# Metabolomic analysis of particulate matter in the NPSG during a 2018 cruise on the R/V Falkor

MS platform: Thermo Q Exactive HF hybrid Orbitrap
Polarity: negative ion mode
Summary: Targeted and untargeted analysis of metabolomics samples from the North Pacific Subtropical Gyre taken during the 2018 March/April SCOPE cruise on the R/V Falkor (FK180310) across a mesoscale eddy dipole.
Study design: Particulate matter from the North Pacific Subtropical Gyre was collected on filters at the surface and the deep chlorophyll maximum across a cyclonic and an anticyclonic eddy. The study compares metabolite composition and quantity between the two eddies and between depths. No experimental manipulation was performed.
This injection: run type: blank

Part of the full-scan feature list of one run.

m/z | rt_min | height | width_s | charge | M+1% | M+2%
127.050 | 0.47 | 1.1e5 | 12 | - | - | -
123.019 | 0.47 | 1.0e5 | 13 | - | - | -
60.870 | 0.48 | 4.8e5 | 6 | - | - | -
227.388 | 0.48 | 1.8e5 | 9 | - | - | -
143.070 | 0.48 | 1.6e5 | 29 | - | - | -
257.103 | 0.50 | 1.4e5 | 21 | - | - | -
275.150 | 0.50 | 1.4e5 | 12 | - | - | -
157.015 | 0.52 | 1.1e5 | 30 | - | - | -
110.043 | 0.52 | 1.1e5 | 8 | - | - | -
102.055 | 0.52 | 1.1e5 | 8 | - | - | -
210.059 | 0.53 | 1.3e5 | 14 | - | - | -
215.074 | 0.55 | 1.8e5 | 22 | - | - | -
61.009 | 0.55 | 1.4e5 | 14 | - | - | -
315.146 | 0.55 | 1.2e5 | 39 | - | - | -
261.135 | 0.55 | 8.9e4 | 18 | - | - | -
61.027 | 0.56 | 2.2e5 | 7 | - | - | -
60.870 | 0.58 | 6.0e5 | 6 | - | - | -
61.114 | 0.58 | 5.9e5 | 9 | - | - | -
61.017 | 0.58 | 1.9e5 | 32 | - | - | -
200.094 | 0.58 | 1.8e5 | 27 | - | - | -
108.039 | 0.58 | 1.6e5 | 40 | - | - | -
375.203 | 0.58 | 1.5e5 | 33 | - | - | -
128.034 | 0.58 | 1.1e5 | 29 | - | - | -
85.998 | 0.58 | 9.4e4 | 9 | - | - | -
171.067 | 0.61 | 8.0e5 | 20 | - | - | -
172.062 | 0.61 | 4.0e5 | 6 | - | - | -
198.078 | 0.61 | 3.4e5 | 18 | - | - | -
133.040 | 0.61 | 3.4e5 | 6 | - | - | -
158.046 | 0.61 | 3.1e5 | 7 | - | - | -
119.060 | 0.61 | 2.5e5 | 26 | - | - | -
89.013 | 0.61 | 2.5e5 | 10 | - | - | -
183.067 | 0.61 | 2.2e5 | 24 | - | - | -
158.072 | 0.61 | 2.0e5 | 19 | - | - | -
191.057 | 0.61 | 1.7e5 | 20 | - | - | -
230.105 | 0.61 | 1.3e5 | 7 | - | - | -
117.091 | 0.61 | 1.2e5 | 11 | - | - | -
61.001 | 0.63 | 4.4e5 | 7 | - | - | -
284.268 | 0.63 | 1.1e5 | 21 | - | - | -
229.108 | 0.64 | 1.1e5 | 25 | - | - | -
227.129 | 0.66 | 9.7e4 | 9 | - | - | -
156.056 | 0.67 | 1.8e5 | 38 | - | - | -
174.067 | 0.67 | 1.7e5 | 13 | - | - | -
158.007 | 0.67 | 9.0e4 | 7 | - | - | -
196.062 | 0.70 | 1.1e5 | 11 | - | - | -
166.054 | 0.72 | 7.3e5 | 500 | - | - | -
331.177 | 0.72 | 1.1e5 | 23 | - | - | -
227.382 | 0.73 | 1.7e5 | 11 | - | - | -
150.030 | 0.73 | 1.4e5 | 11 | - | - | -
247.119 | 0.73 | 9.7e4 | 17 | - | - | -
199.097 | 0.73 | 9.1e4 | 20 | - | - | -
61.010 | 0.75 | 2.0e5 | 6 | - | - | -
329.161 | 0.75 | 9.8e4 | 19 | - | - | -
187.062 | 0.77 | 2.9e5 | 10 | - | - | -
210.078 | 0.77 | 2.2e5 | 15 | - | - | -
204.089 | 0.77 | 1.7e5 | 7 | - | - | -
166.061 | 0.77 | 1.4e5 | 11 | - | - | -
120.019 | 0.77 | 1.3e5 | 10 | - | - | -
121.059 | 0.77 | 1.0e5 | 15 | - | - | -
210.059 | 0.77 | 9.5e4 | 9 | - | - | -
60.967 | 0.78 | 2.1e5 | 10 | - | - | -
227.378 | 0.78 | 1.7e5 | 11 | - | - | -
131.035 | 0.80 | 7.9e5 | 6 | - | - | -
111.055 | 0.80 | 7.3e5 | 4 | - | - | -
107.024 | 0.80 | 7.1e5 | 5 | - | - | -
138.066 | 0.80 | 6.3e5 | 4 | - | - | -
124.051 | 0.80 | 6.2e5 | 5 | - | - | -
147.067 | 0.80 | 6.0e5 | 5 | - | - | -
99.019 | 0.80 | 5.7e5 | 4 | - | - | -
175.062 | 0.80 | 5.6e5 | 16 | - | - | -
95.024 | 0.80 | 5.4e5 | 7 | - | - | -
108.019 | 0.80 | 5.2e5 | 6 | - | - | -
186.078 | 0.80 | 5.1e5 | 10 | - | - | -
162.067 | 0.80 | 4.9e5 | 8 | - | - | -
146.071 | 0.80 | 4.6e5 | 6 | - | - | -
173.083 | 0.80 | 4.4e5 | 5 | - | - | -
144.056 | 0.80 | 4.4e5 | 18 | - | - | -
96.056 | 0.80 | 4.1e5 | 6 | - | - | -
108.056 | 0.80 | 4.1e5 | 6 | - | - | -
149.046 | 0.80 | 3.9e5 | 6 | - | - | -
74.024 | 0.80 | 3.8e5 | 6 | - | - | -
121.040 | 0.80 | 3.5e5 | 13 | - | - | -
90.009 | 0.80 | 3.5e5 | 6 | - | - | -
225.089 | 0.80 | 3.3e5 | 6 | - | - | -
93.008 | 0.80 | 3.3e5 | 5 | - | - | -
137.035 | 0.80 | 3.1e5 | 11 | - | - | -
116.024 | 0.80 | 2.9e5 | 6 | - | - | -
135.067 | 0.80 | 2.8e5 | 12 | - | - | -
161.046 | 0.80 | 2.7e5 | 18 | - | - | -
213.089 | 0.80 | 2.6e5 | 6 | - | - | -
164.046 | 0.80 | 2.5e5 | 16 | - | - | -
202.073 | 0.80 | 2.4e5 | 9 | - | - | -
160.062 | 0.80 | 2.4e5 | 7 | - | - | -
133.059 | 0.80 | 2.2e5 | 16 | - | - | -
96.008 | 0.80 | 2.2e5 | 7 | - | - | -
164.082 | 0.80 | 2.1e5 | 13 | - | - | -
135.030 | 0.80 | 1.9e5 | 9 | - | - | -
162.078 | 0.80 | 1.8e5 | 7 | - | - | -
152.046 | 0.80 | 1.8e5 | 11 | - | - | -
228.089 | 0.80 | 1.6e5 | 18 | - | - | -
239.106 | 0.80 | 1.5e5 | 7 | - | - | -
200.057 | 0.80 | 1.2e5 | 7 | - | - | -
243.100 | 0.80 | 1.2e5 | 10 | - | - | -
375.203 | 0.80 | 1.2e5 | 8 | - | - | -
203.057 | 0.80 | 1.2e5 | 11 | - | - | -
373.187 | 0.80 | 1.1e5 | 6 | - | - | -
230.104 | 0.80 | 1.1e5 | 21 | - | - | -
78.918 | 0.80 | 9.2e4 | 15 | - | - | -
61.017 | 0.81 | 2.3e5 | 18 | - | - | -
114.935 | 0.83 | 3.1e5 | 7 | - | - | -
61.004 | 0.83 | 1.5e5 | 22 | - | - | -
60.979 | 0.84 | 9.9e4 | 12 | - | - | -
245.140 | 0.84 | 9.7e4 | 21 | - | - | -
162.959 | 0.84 | 9.4e4 | 7 | - | - | -
68.013 | 0.86 | 7.3e5 | 5 | - | - | -
60.870 | 0.86 | 5.7e5 | 5 | - | - | -
61.036 | 0.86 | 2.0e5 | 21 | - | - | -
61.010 | 0.87 | 1.6e5 | 43 | - | - | -
61.998 | 0.90 | 1.2e5 | 11 | - | - | -
333.156 | 0.94 | 2.9e5 | 79 | - | - | -
215.074 | 0.94 | 1.4e5 | 9 | - | - | -
227.129 | 0.94 | 1.2e5 | 10 | - | - | -
227.373 | 0.95 | 1.7e5 | 26 | - | - | -
239.140 | 0.95 | 1.2e5 | 22 | - | - | -
241.108 | 0.95 | 1.2e5 | 29 | - | - | -
61.010 | 0.98 | 1.2e5 | 8 | - | - | -
60.870 | 1.00 | 4.7e5 | 6 | - | - | -
111.044 | 1.01 | 1.1e5 | 8 | - | - | -
163.062 | 1.03 | 6.6e5 | 7 | - | - | -
159.067 | 1.03 | 6.6e5 | 6 | - | - | -
122.035 | 1.03 | 5.9e5 | 4 | - | - | -
138.066 | 1.03 | 5.6e5 | 6 | - | - | -
111.055 | 1.03 | 5.5e5 | 6 | - | - | -
110.035 | 1.03 | 4.9e5 | 6 | - | - | -
66.009 | 1.03 | 4.8e5 | 6 | - | - | -
147.067 | 1.03 | 4.7e5 | 7 | - | - | -
99.019 | 1.03 | 4.6e5 | 5 | - | - | -
95.024 | 1.03 | 3.5e5 | 9 | - | - | -
137.035 | 1.03 | 3.1e5 | 7 | - | - | -
134.071 | 1.03 | 3.1e5 | 5 | - | - | -
108.056 | 1.03 | 3.0e5 | 6 | - | - | -
74.024 | 1.03 | 2.6e5 | 8 | - | - | -
152.046 | 1.03 | 2.4e5 | 6 | - | - | -
97.040 | 1.03 | 2.3e5 | 9 | - | - | -
200.094 | 1.03 | 2.2e5 | 9 | - | - | -
96.008 | 1.03 | 1.9e5 | 10 | - | - | -
162.078 | 1.03 | 1.8e5 | 12 | - | - | -
166.061 | 1.03 | 1.8e5 | 6 | - | - | -
113.035 | 1.03 | 1.6e5 | 6 | - | - | -
191.057 | 1.03 | 1.5e5 | 10 | - | - | -
150.030 | 1.03 | 1.5e5 | 5 | - | - | -
176.082 | 1.03 | 1.4e5 | 6 | - | - | -
158.046 | 1.03 | 1.2e5 | 7 | - | - | -
123.019 | 1.03 | 1.2e5 | 11 | - | - | -
120.019 | 1.03 | 1.2e5 | 8 | - | - | -
133.059 | 1.03 | 1.1e5 | 14 | - | - | -
160.062 | 1.03 | 9.5e4 | 6 | - | - | -
131.035 | 1.04 | 7.8e5 | 5 | - | - | -
130.040 | 1.04 | 7.8e5 | 6 | - | - | -
90.009 | 1.04 | 3.9e5 | 4 | - | - | -
204.089 | 1.04 | 1.7e5 | 7 | - | - | -
238.949 | 1.04 | 1.6e5 | 44 | - | - | -
243.100 | 1.04 | 1.2e5 | 8 | - | - | -
210.059 | 1.04 | 1.0e5 | 16 | - | - | -
247.119 | 1.04 | 1.0e5 | 17 | - | - | -
114.935 | 1.06 | 2.6e5 | 13 | - | - | -
105.959 | 1.07 | 1.9e5 | 58 | - | - | -
214.080 | 1.07 | 1.5e5 | 49 | - | - | -
158.072 | 1.09 | 1.7e5 | 7 | - | - | -
227.370 | 1.10 | 1.6e5 | 8 | - | - | -
373.187 | 1.10 | 9.2e4 | 9 | - | - | -
336.328 | 1.12 | 2.4e5 | 65 | - | - | -
228.089 | 1.12 | 1.3e5 | 7 | - | - | -
215.074 | 1.13 | 1.3e5 | 16 | - | - | -
136.076 | 1.15 | 1.2e5 | 51 | - | - | -
257.140 | 1.15 | 1.1e5 | 5 | - | - | -
287.114 | 1.18 | 1.1e5 | 28 | - | - | -
103.039 | 1.18 | 9.7e4 | 7 | - | - | -
162.959 | 1.18 | 9.6e4 | 13 | - | - | -
60.870 | 1.20 | 5.6e5 | 10 | - | - | -
278.133 | 1.20 | 1.1e5 | 30 | - | - | -
257.103 | 1.21 | 1.4e5 | 38 | - | - | -
131.035 | 1.23 | 5.4e5 | 4 | - | - | -
165.077 | 1.23 | 1.8e5 | 23 | - | - | -
61.009 | 1.23 | 1.8e5 | 35 | - | - | -
60.974 | 1.23 | 1.8e5 | 17 | - | - | -
119.060 | 1.23 | 1.6e5 | 5 | - | - | -
229.108 | 1.23 | 1.4e5 | 9 | - | - | -
256.236 | 1.23 | 1.3e5 | 32 | - | - | -
239.140 | 1.23 | 1.2e5 | 29 | - | - | -
315.146 | 1.23 | 1.2e5 | 9 | - | - | -
134.960 | 1.23 | 1.0e5 | 19 | - | - | -
405.214 | 1.23 | 8.9e4 | 13 | - | - | -
68.013 | 1.26 | 8.0e5 | 6 | - | - | -
60.983 | 1.26 | 7.9e5 | 11 | - | - | -
107.043 | 1.26 | 6.2e5 | 5 | - | - | -
123.055 | 1.26 | 6.1e5 | 7 | - | - | -
99.019 | 1.26 | 3.6e5 | 5 | - | - | -
108.019 | 1.26 | 2.8e5 | 9 | - | - | -
149.994 | 1.26 | 2.8e5 | 27 | - | - | -
191.093 | 1.26 | 2.3e5 | 35 | - | - | -
121.040 | 1.26 | 2.1e5 | 5 | - | - | -
74.024 | 1.26 | 2.0e5 | 8 | - | - | -
190.073 | 1.26 | 1.5e5 | 17 | - | - | -
243.087 | 1.26 | 1.0e5 | 23 | - | - | -
61.036 | 1.28 | 1.5e5 | 7 | - | - | -
60.974 | 1.28 | 1.2e5 | 16 | - | - | -
241.108 | 1.29 | 1.3e5 | 21 | - | - | -
93.033 | 1.31 | 3.0e5 | 128 | - | - | -
303.145 | 1.31 | 1.5e5 | 55 | - | - | -
61.004 | 1.31 | 1.3e5 | 9 | - | - | -
389.182 | 1.31 | 1.3e5 | 8 | - | - | -
285.135 | 1.32 | 1.2e5 | 10 | - | - | -
128.034 | 1.32 | 9.6e4 | 25 | - | - | -
154.087 | 1.32 | 9.2e4 | 7 | - | - | -
61.003 | 1.34 | 2.9e5 | 12 | - | - | -
99.044 | 1.35 | 2.0e5 | 47 | - | - | -
229.144 | 1.35 | 1.3e5 | 17 | - | - | -
275.150 | 1.35 | 1.0e5 | 14 | - | - | -
113.060 | 1.37 | 1.4e5 | 36 | - | - | -
213.073 | 1.37 | 1.3e5 | 16 | - | - | -
114.935 | 1.38 | 3.5e5 | 5 | - | - | -
245.139 | 1.38 | 1.4e5 | 15 | - | - | -
123.901 | 1.38 | 1.1e5 | 6 | - | - | -
107.037 | 1.38 | 1.1e5 | 8 | - | - | -
363.167 | 1.38 | 1.0e5 | 35 | - | - | -
60.870 | 1.41 | 5.1e5 | 7 | - | - | -
157.086 | 1.41 | 8.9e4 | 13 | - | - | -
375.203 | 1.43 | 1.6e5 | 32 | - | - | -
256.236 | 1.45 | 9.6e4 | 21 | - | - | -
227.092 | 1.46 | 1.0e5 | 7 | - | - | -
90.009 | 1.48 | 2.7e5 | 14 | - | - | -
227.365 | 1.48 | 2.0e5 | 19 | - | - | -
373.187 | 1.48 | 1.0e5 | 18 | - | - | -
61.998 | 1.49 | 1.7e5 | 7 | - | - | -
315.145 | 1.49 | 1.5e5 | 18 | - | - | -
172.976 | 1.49 | 1.5e5 | 60 | - | - | -
215.074 | 1.49 | 1.1e5 | 7 | - | - | -
331.140 | 1.49 | 9.0e4 | 6 | - | - | -
61.036 | 1.51 | 1.6e5 | 26 | - | - | -
136.076 | 1.51 | 1.4e5 | 19 | - | - | -
560.876 | 1.51 | 1.3e5 | 88 | - | - | -
158.008 | 1.51 | 9.6e4 | 12 | - | - | -
61.009 | 1.52 | 1.7e5 | 54 | - | - | -
305.125 | 1.52 | 1.3e5 | 73 | - | - | -
247.119 | 1.52 | 9.8e4 | 11 | - | - | -
118.040 | 1.54 | 7.2e5 | 4 | - | - | -
111.055 | 1.54 | 7.0e5 | 4 | - | - | -
163.062 | 1.54 | 7.0e5 | 4 | - | - | -
131.035 | 1.54 | 7.0e5 | 4 | - | - | -
107.024 | 1.54 | 6.9e5 | 4 | - | - | -
133.051 | 1.54 | 6.9e5 | 4 | - | - | -
157.051 | 1.54 | 6.7e5 | 7 | - | - | -
122.035 | 1.54 | 6.7e5 | 4 | - | - | -
159.067 | 1.54 | 6.6e5 | 7 | - | - | -
138.066 | 1.54 | 6.4e5 | 4 | - | - | -
110.035 | 1.54 | 6.0e5 | 4 | - | - | -
124.051 | 1.54 | 5.9e5 | 4 | - | - | -
147.067 | 1.54 | 5.7e5 | 4 | - | - | -
114.019 | 1.54 | 5.7e5 | 4 | - | - | -
95.024 | 1.54 | 5.6e5 | 4 | - | - | -
186.078 | 1.54 | 5.3e5 | 7 | - | - | -
99.019 | 1.54 | 4.9e5 | 6 | - | - | -
175.062 | 1.54 | 4.8e5 | 4 | - | - | -
60.870 | 1.54 | 4.7e5 | 9 | - | - | -
162.067 | 1.54 | 4.4e5 | 4 | - | - | -
125.035 | 1.54 | 4.3e5 | 6 | - | - | -
93.008 | 1.54 | 4.1e5 | 4 | - | - | -
108.056 | 1.54 | 4.1e5 | 4 | - | - | -
137.035 | 1.54 | 3.8e5 | 6 | - | - | -
96.056 | 1.54 | 3.5e5 | 4 | - | - | -
98.024 | 1.54 | 3.5e5 | 7 | - | - | -
97.040 | 1.54 | 3.5e5 | 4 | - | - | -
111.019 | 1.54 | 3.4e5 | 4 | - | - | -
114.935 | 1.54 | 3.3e5 | 6 | - | - | -
144.056 | 1.54 | 3.2e5 | 4 | - | - | -
202.073 | 1.54 | 3.2e5 | 4 | - | - | -
76.987 | 1.54 | 3.1e5 | 6 | - | - | -
74.024 | 1.54 | 2.8e5 | 4 | - | - | -
135.067 | 1.54 | 2.6e5 | 10 | - | - | -
146.035 | 1.54 | 2.6e5 | 8 | - | - | -
116.024 | 1.54 | 2.3e5 | 6 | - | - | -
67.029 | 1.54 | 2.2e5 | 6 | - | - | -
100.039 | 1.54 | 2.1e5 | 9 | - | - | -
216.089 | 1.54 | 2.0e5 | 7 | - | - | -
98.035 | 1.54 | 1.9e5 | 9 | - | - | -
96.008 | 1.54 | 1.9e5 | 16 | - | - | -
174.078 | 1.54 | 1.9e5 | 3 | - | - | -
164.046 | 1.54 | 1.9e5 | 9 | - | - | -
135.055 | 1.54 | 1.8e5 | 6 | - | - | -
225.089 | 1.54 | 1.7e5 | 8 | - | - | -
162.078 | 1.54 | 1.7e5 | 13 | - | - | -
60.974 | 1.54 | 1.6e5 | 68 | - | - | -
228.089 | 1.54 | 1.3e5 | 6 | - | - | -
158.072 | 1.54 | 1.3e5 | 12 | - | - | -
239.106 | 1.54 | 1.1e5 | 6 | - | - | -
158.046 | 1.54 | 1.1e5 | 14 | - | - | -
284.268 | 1.54 | 9.8e4 | 15 | - | - | -
60.979 | 1.55 | 1.2e5 | 19 | - | - | -
134.960 | 1.55 | 9.6e4 | 14 | - | - | -
146.024 | 1.57 | 9.9e4 | 13 | - | - | -
293.176 | 1.58 | 3.2e5 | 20 | - | - | -
157.051 | 1.61 | 7.2e5 | 4 | - | - | -
114.935 | 1.61 | 2.5e5 | 6 | - | - | -
347.172 | 1.61 | 1.9e5 | 66 | - | - | -
78.918 | 1.61 | 1.4e5 | 14 | - | - | -
199.170 | 1.63 | 5.5e5 | 44 | 1 | 17 | -
359.268 | 1.63 | 2.6e5 | 9 | - | - | -
185.154 | 1.63 | 1.4e5 | 40 | - | - | -
375.203 | 1.63 | 1.3e5 | 40 | - | - | -
117.091 | 1.63 | 1.3e5 | 8 | - | - | -
285.135 | 1.63 | 9.9e4 | 6 | - | - | -
284.268 | 1.65 | 1.3e5 | 8 | - | - | -
354.234 | 1.68 | 1.5e5 | 9 | - | - | -
356.246 | 1.68 | 1.4e5 | 18 | - | - | -
84.044 | 1.68 | 1.3e5 | 14 | - | - | -
72.992 | 1.68 | 1.1e5 | 9 | - | - | -
217.072 | 1.68 | 8.8e4 | 7 | - | - | -
374.257 | 1.69 | 3.7e5 | 14 | - | - | -
401.088 | 1.69 | 1.2e5 | 6 | - | - | -
171.138 | 1.71 | 5.2e5 | 9 | - | - | -
114.935 | 1.71 | 2.7e5 | 5 | - | - | -
355.240 | 1.71 | 1.7e5 | 13 | - | - | -
80.916 | 1.71 | 1.4e5 | 62 | - | - | -
186.154 | 1.71 | 1.0e5 | 6 | - | - | -
365.182 | 1.71 | 9.9e4 | 9 | - | - | -
61.010 | 1.72 | 1.1e5 | 6 | - | - | -
61.017 | 1.74 | 2.5e5 | 14 | - | - | -
60.967 | 1.75 | 2.7e5 | 25 | - | - | -
373.250 | 1.75 | 2.4e5 | 24 | - | - | -
358.262 | 1.75 | 2.3e5 | 10 | - | - | -
172.138 | 1.77 | 3.2e5 | 6 | - | - | -
375.262 | 1.77 | 1.7e5 | 23 | - | - | -
357.255 | 1.77 | 1.4e5 | 17 | - | - | -
138.030 | 1.77 | 1.2e5 | 6 | - | - | -
113.035 | 1.77 | 1.0e5 | 7 | - | - | -
158.046 | 1.78 | 1.0e5 | 9 | - | - | -
60.957 | 1.80 | 2.1e5 | 5 | - | - | -
164.082 | 1.80 | 1.6e5 | 9 | - | - | -
188.057 | 1.80 | 1.3e5 | 9 | - | - | -
108.039 | 1.80 | 1.2e5 | 6 | - | - | -
205.072 | 1.80 | 1.1e5 | 6 | - | - | -
200.058 | 1.80 | 1.1e5 | 6 | - | - | -
94.029 | 1.80 | 1.0e5 | 11 | - | - | -
146.024 | 1.81 | 1.2e5 | 11 | - | - | -
60.870 | 1.83 | 4.7e5 | 14 | - | - | -
61.027 | 1.83 | 2.7e5 | 17 | - | - | -
377.279 | 1.83 | 1.9e5 | 18 | - | - | -
215.165 | 1.83 | 1.2e5 | 21 | - | - | -
241.108 | 1.84 | 1.5e5 | 14 | - | - | -
393.274 | 1.84 | 1.0e5 | 10 | - | - | -
237.089 | 1.84 | 1.0e5 | 7 | - | - | -
143.107 | 1.86 | 6.9e5 | 14 | - | - | -
201.113 | 1.86 | 2.0e5 | 22 | - | - | -
331.177 | 1.86 | 1.4e5 | 69 | - | - | -
238.949 | 1.86 | 1.1e5 | 15 | - | - | -
273.135 | 1.88 | 2.7e5 | 56 | - | - | -
215.074 | 1.88 | 1.1e5 | 19 | - | - | -
261.135 | 1.88 | 9.0e4 | 12 | - | - | -
161.046 | 1.89 | 2.1e5 | 18 | - | - | -
148.062 | 1.89 | 1.1e5 | 7 | - | - | -
284.268 | 1.89 | 1.1e5 | 7 | - | - | -
189.113 | 1.89 | 1.0e5 | 8 | - | - | -
124.051 | 1.91 | 4.5e5 | 9 | - | - | -
162.067 | 1.91 | 3.8e5 | 6 | - | - | -
307.140 | 1.91 | 1.6e5 | 90 | - | - | -
227.129 | 1.91 | 1.4e5 | 56 | - | - | -
227.092 | 1.91 | 1.4e5 | 4 | - | - | -
245.140 | 1.91 | 1.2e5 | 15 | - | - | -
217.072 | 1.91 | 1.1e5 | 9 | - | - | -
176.082 | 1.91 | 1.1e5 | 15 | - | - | -
285.135 | 1.91 | 1.0e5 | 12 | - | - | -
301.129 | 1.91 | 9.4e4 | 7 | - | - | -
81.045 | 1.92 | 7.9e5 | 9 | - | - | -
111.055 | 1.92 | 6.6e5 | 9 | - | - | -
66.009 | 1.92 | 5.9e5 | 9 | - | - | -
122.035 | 1.92 | 5.8e5 | 9 | - | - | -
110.035 | 1.92 | 5.7e5 | 9 | - | - | -
95.024 | 1.92 | 4.4e5 | 9 | - | - | -
108.056 | 1.92 | 3.7e5 | 8 | - | - | -
108.019 | 1.92 | 3.6e5 | 8 | - | - | -
96.056 | 1.92 | 3.6e5 | 10 | - | - | -
134.071 | 1.92 | 3.5e5 | 14 | - | - | -
69.008 | 1.92 | 3.4e5 | 6 | - | - | -
149.046 | 1.92 | 3.1e5 | 11 | - | - | -
104.024 | 1.92 | 2.3e5 | 6 | - | - | -
135.067 | 1.92 | 2.2e5 | 19 | - | - | -
164.082 | 1.92 | 1.9e5 | 14 | - | - | -
133.059 | 1.92 | 1.7e5 | 16 | - | - | -
84.008 | 1.92 | 1.6e5 | 133 | - | - | -
271.119 | 1.92 | 1.5e5 | 46 | - | - | -
94.004 | 1.92 | 1.5e5 | 19 | - | - | -
98.035 | 1.92 | 1.4e5 | 24 | - | - | -
127.050 | 1.92 | 1.3e5 | 15 | - | - | -
178.062 | 1.92 | 1.3e5 | 14 | - | - | -
122.071 | 1.92 | 1.1e5 | 15 | - | - | -
199.062 | 1.92 | 1.0e5 | 8 | - | - | -
185.118 | 1.92 | 9.8e4 | 16 | - | - | -
176.046 | 1.92 | 8.8e4 | 6 | - | - | -
227.360 | 1.94 | 2.0e5 | 35 | - | - | -
257.103 | 1.94 | 1.4e5 | 44 | - | - | -
